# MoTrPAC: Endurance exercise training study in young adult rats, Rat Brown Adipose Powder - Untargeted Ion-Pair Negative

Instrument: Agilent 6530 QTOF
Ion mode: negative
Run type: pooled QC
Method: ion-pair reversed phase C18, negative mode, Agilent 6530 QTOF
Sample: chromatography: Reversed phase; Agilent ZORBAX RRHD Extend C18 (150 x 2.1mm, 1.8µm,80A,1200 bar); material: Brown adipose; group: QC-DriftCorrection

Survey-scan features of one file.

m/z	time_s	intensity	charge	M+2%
414.126	227	9.0e3	-	-
215.961	227	8.9e3	1	-
351.015	227	3.8e3	-	-
478.100	227	3.1e3	1	-
100.934	227	2.8e3	-	-
128.035	227	2.4e3	-	-
132.923	228	8.4e3	-	-
201.981	228	7.8e3	1	-
678.064	228	3.1e3	1	-
227.960	228	3.0e3	-	-
115.921	229	4.5e3	-	-
500.081	229	2.8e3	1	-
337.063	230	6.3e3	-	-
347.017	230	3.5e3	-	-
346.011	231	8.2e3	-	-
353.028	231	6.8e3	-	-
515.046	231	5.5e3	1	-
537.028	231	2.9e3	-	-
700.045	231	2.4e3	-	-
168.028	232	4.6e3	-	-
371.001	232	4.4e3	-	-
214.988	232	2.3e3	-	-
372.996	232	2.2e3	-	-
261.987	233	2.9e3	-	-
436.108	234	4.2e3	-	-
216.854	235	6.0e3	-	-
385.010	235	2.8e3	-	-
383.014	235	2.3e3	-	-
535.155	236	3.5e3	-	-
440.028	236	3.0e3	-	-
114.935	236	2.8e3	-	-
349.076	237	4.1e3	-	-
425.063	237	4.0e3	1	-
443.035	238	4.5e3	-	-
118.926	238	2.9e3	-	-
429.949	239	3.9e3	-	-
117.929	239	3.8e3	-	-
482.983	239	2.6e3	-	-
504.999	239	2.2e3	-	-
340.994	240	2.9e3	-	-
